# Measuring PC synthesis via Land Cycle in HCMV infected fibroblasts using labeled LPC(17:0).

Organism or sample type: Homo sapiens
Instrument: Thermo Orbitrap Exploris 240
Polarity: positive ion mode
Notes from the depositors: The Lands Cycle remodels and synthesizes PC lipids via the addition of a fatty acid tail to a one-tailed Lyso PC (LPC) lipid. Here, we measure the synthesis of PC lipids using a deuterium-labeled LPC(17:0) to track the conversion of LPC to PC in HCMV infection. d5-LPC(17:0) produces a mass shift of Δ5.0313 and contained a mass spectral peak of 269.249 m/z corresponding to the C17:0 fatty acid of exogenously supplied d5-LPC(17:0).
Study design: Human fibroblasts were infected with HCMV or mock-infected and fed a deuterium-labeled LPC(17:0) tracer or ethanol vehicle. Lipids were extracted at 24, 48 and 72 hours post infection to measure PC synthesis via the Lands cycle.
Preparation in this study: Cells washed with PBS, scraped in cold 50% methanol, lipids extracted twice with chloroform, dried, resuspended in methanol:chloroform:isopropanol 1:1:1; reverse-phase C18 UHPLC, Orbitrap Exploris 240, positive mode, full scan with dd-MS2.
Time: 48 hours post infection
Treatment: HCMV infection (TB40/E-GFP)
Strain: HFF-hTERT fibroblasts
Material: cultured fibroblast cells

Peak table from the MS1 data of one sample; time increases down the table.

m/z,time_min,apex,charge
603.5336,8.97,5.3e4,-
748.6807,8.98,2.7e5,-
646.6107,8.98,2.0e5,1
647.5594,8.98,9.7e4,-
926.7198,8.98,6.6e4,-
645.5426,9.00,6.8e5,1
605.5503,9.00,5.1e5,1
674.6439,9.00,4.7e5,1
656.6338,9.00,4.4e5,1
724.6809,9.00,3.6e5,1
696.6258,9.00,2.3e5,1
668.6550,9.00,2.0e5,1
665.5688,9.00,2.0e5,1
339.2892,9.00,1.2e5,-
661.5167,9.00,6.7e4,-
848.6962,9.00,6.5e4,-
710.6650,9.00,6.5e4,-
818.6638,9.00,5.9e4,-
743.5406,9.00,5.7e4,-
740.6759,9.01,5.3e5,1
509.4564,9.01,4.1e5,1
752.5581,9.01,3.3e5,1
792.6706,9.01,1.9e5,1
691.5268,9.01,1.8e5,1
752.6756,9.01,1.7e5,1
932.6699,9.01,1.7e5,1
818.7195,9.01,1.6e5,1
733.7541,9.01,1.1e5,1
902.7195,9.01,1.0e5,1
661.6170,9.01,9.4e4,-
954.6526,9.01,8.4e4,-
299.0616,9.01,5.6e4,-
668.5823,9.02,1.6e5,1
654.6157,9.02,1.2e5,-
607.4334,9.02,7.9e4,-
776.6526,9.02,7.8e4,-
772.2730,9.04,5.3e5,1
672.6261,9.04,2.9e5,1
751.7645,9.04,1.3e5,-
690.6025,9.04,6.5e4,-
